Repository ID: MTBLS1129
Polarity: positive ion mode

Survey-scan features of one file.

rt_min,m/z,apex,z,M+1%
3.33,690.358,4.1e3,-,-
3.34,544.544,1.1e4,-,-
3.34,544.295,1.1e4,2,80
3.34,528.054,5.1e3,-,-
3.34,702.330,4.3e3,-,-
3.34,660.073,4.3e3,-,-
3.34,527.855,4.0e3,-,-
3.34,725.392,1.1e4,3,109
3.34,602.620,9.0e3,3,98
3.34,705.310,5.1e3,-,-
3.34,528.062,4.1e3,-,-
3.35,240.150,1.7e4,1,20
3.35,678.849,8.9e3,2,80
3.35,370.507,6.9e3,-,-
3.35,334.512,5.0e3,3,83
3.35,555.253,4.1e3,2,69
3.36,979.542,1.5e4,-,-
3.36,501.265,1.4e4,2,52
3.36,490.505,8.6e3,-,-
3.36,528.223,8.0e3,-,-
3.36,520.236,5.8e3,2,57
3.36,775.421,4.9e3,-,-
3.36,857.580,4.2e3,-,-
3.37,474.864,1.1e4,3,79
3.37,703.806,5.1e3,1,45
3.37,692.814,1.3e4,2,61
3.37,940.066,1.1e4,-,-
3.37,255.942,9.8e3,-,-
3.37,519.286,9.2e3,3,89
3.37,711.794,8.7e3,2,73
3.38,566.564,5.9e3,2,35
3.38,566.312,4.7e3,2,91
3.38,755.412,4.4e3,-,-
3.39,830.452,1.0e4,-,-
3.39,940.178,7.9e3,-,-
3.39,922.842,5.1e3,-,-
3.40,180.102,1.1e4,-,-
3.40,237.002,4.8e3,-,-
3.40,410.209,4.6e3,-,-
3.40,692.306,4.3e3,-,-
3.40,147.035,4.1e3,-,-
3.41,655.339,1.2e4,1,40
3.41,656.341,5.2e3,-,-
3.41,625.929,4.6e3,-,-
3.41,626.124,4.4e3,-,-
3.41,368.716,4.1e3,-,-
3.42,812.417,1.8e4,1,40
3.42,284.126,4.8e3,-,-
3.42,542.720,2.4e4,2,53
3.42,523.748,1.5e4,2,56
3.42,362.148,1.0e4,3,52
3.42,425.689,9.8e3,-,-
3.42,534.737,8.1e3,2,58
3.42,673.093,4.6e3,2,45
3.43,203.063,1.2e4,-,-
3.43,363.514,6.7e3,-,-
3.43,485.207,5.2e3,-,-
3.43,561.690,4.9e3,-,-
3.43,544.768,6.4e3,-,-
3.43,991.374,5.2e3,-,-
3.44,272.936,7.1e3,-,-
3.44,637.866,5.8e3,2,100
3.44,646.317,9.9e3,3,91
3.44,969.475,9.2e3,1,28
3.44,658.970,5.6e3,3,104
3.44,494.734,5.2e3,-,-
3.44,969.979,5.1e3,-,-
3.44,494.480,4.5e3,2,51
3.44,218.151,4.4e3,-,-
3.45,444.260,1.0e4,1,26
3.45,883.916,7.7e3,1,51
3.45,589.616,5.3e3,3,86
3.46,716.379,5.3e3,3,108
3.46,580.969,5.7e3,3,102
3.46,937.334,5.4e3,-,-
3.47,573.279,2.9e4,2,56
3.47,592.254,2.0e4,2,64
3.47,395.174,1.9e4,3,60
3.47,584.267,1.2e4,2,57
3.47,407.822,5.4e3,-,-
3.47,229.139,4.6e3,-,-
3.47,603.242,4.3e3,-,-
3.48,304.247,8.4e3,1,16
3.48,682.693,1.1e4,3,102
3.48,279.092,8.3e3,-,-
3.49,692.331,5.7e3,2,77
3.50,331.207,8.9e3,1,18
3.51,98.983,4.2e3,-,-
3.52,316.054,1.7e4,-,-
3.52,318.877,1.2e4,-,-
3.52,188.917,1.1e4,-,-
3.52,101.950,9.1e3,-,-
3.52,231.907,7.8e3,-,-
3.52,273.955,6.9e3,-,-
3.52,280.095,6.8e3,-,-
3.52,259.989,5.9e3,-,-
3.52,126.990,4.1e3,-,-
3.53,255.945,1.2e4,-,-
3.53,623.122,5.4e3,-,-
3.53,623.323,4.3e3,-,-
3.54,193.131,8.4e3,-,-
3.55,551.787,1.1e4,2,57
3.55,771.380,5.5e3,1,37
3.55,678.572,7.5e3,-,-
3.55,847.964,7.3e3,2,57
3.56,631.318,1.1e4,2,40
3.56,631.063,8.2e3,2,97
3.56,678.771,8.0e3,-,-
3.56,848.215,6.7e3,-,-
3.56,678.367,4.5e3,-,-
3.56,841.414,4.3e3,3,83
3.56,590.286,5.8e3,-,-
3.56,737.351,5.6e3,2,67
3.56,631.817,4.3e3,-,-
3.57,590.085,5.8e3,-,-
3.57,779.402,5.7e3,3,105
3.59,715.060,4.2e3,-,-
3.60,714.857,1.2e4,2,77
3.60,613.344,8.9e3,2,66
3.60,199.187,4.8e3,-,-
3.60,725.846,4.1e3,-,-
3.60,373.156,4.0e3,-,-
3.60,695.886,2.6e4,2,78
3.60,476.908,1.6e4,3,77
3.60,706.873,1.4e4,2,76
3.60,939.982,7.1e3,2,93
3.60,733.826,4.4e3,2,77
3.61,787.047,5.2e3,-,-
3.61,786.916,5.2e3,-,-
3.61,236.168,4.9e3,-,-
3.61,607.298,4.7e3,2,84
3.61,218.974,4.1e3,-,-
3.61,633.846,4.1e3,1,32
3.61,607.553,5.9e3,2,39
3.61,786.797,4.5e3,2,68
3.61,899.343,4.0e3,-,-
3.62,149.058,1.4e4,-,-
3.62,295.048,4.6e3,-,-
3.62,199.128,5.8e3,-,-
3.63,656.061,1.7e4,2,46
3.63,525.050,1.5e4,-,-
3.63,655.813,1.2e4,2,129
3.63,874.074,6.6e3,3,143
3.63,525.455,6.1e3,-,-
3.63,312.152,5.2e3,-,-
3.63,665.554,4.1e3,-,-
3.63,652.070,4.0e3,2,53
3.63,525.254,1.0e4,-,-
3.63,524.851,9.5e3,-,-
3.63,758.561,4.2e3,-,-
3.64,736.397,1.3e4,-,-
3.64,456.188,2.4e4,1,13
3.64,736.145,7.3e3,2,128
3.64,736.898,5.5e3,-,-
3.64,234.206,4.2e3,-,-
3.65,255.942,1.1e4,-,-
3.65,756.341,5.5e3,1,38
3.65,873.424,4.8e3,-,-
3.65,475.169,5.8e3,-,-
3.66,236.999,4.8e3,-,-
3.66,355.126,5.3e3,-,-
3.68,884.475,1.0e4,-,-
3.68,884.886,9.9e3,-,-
3.68,711.397,7.5e3,2,83
3.68,884.680,1.3e4,-,-
3.68,737.237,9.1e3,3,139
3.68,737.732,7.3e3,-,-
3.68,885.084,6.8e3,-,-
3.69,737.406,1.5e4,-,-
3.69,90.526,4.0e3,-,-
3.71,593.331,1.0e4,1,37
3.71,761.299,4.7e3,-,-
3.72,299.137,8.4e3,-,-
3.73,272.200,6.9e3,-,-
3.74,126.991,4.6e3,-,-
3.75,565.264,5.4e3,-,-
3.75,355.126,4.6e3,-,-
3.75,326.084,8.7e3,-,-
3.75,740.027,7.3e3,3,140
3.75,236.999,4.9e3,-,-
3.75,834.727,4.5e3,-,-
3.76,834.871,4.9e3,-,-
3.76,290.945,4.1e3,-,-
3.76,231.907,5.8e3,-,-
3.76,853.657,4.2e3,-,-
3.77,914.489,1.2e4,-,-
3.77,853.464,6.1e3,-,-
3.77,761.914,2.7e4,-,-
3.77,914.093,2.4e4,-,-
3.77,989.517,2.1e4,2,100
3.77,914.294,2.0e4,-,-
3.77,913.893,2.0e4,1,23
3.77,761.749,1.8e4,3,122
3.77,762.250,1.5e4,-,-
3.77,660.017,9.4e3,3,102
3.77,861.755,8.0e3,3,133
3.77,914.699,8.0e3,-,-
3.77,761.579,7.4e3,1,58
3.77,505.002,6.5e3,2,32
3.77,672.662,6.3e3,3,112
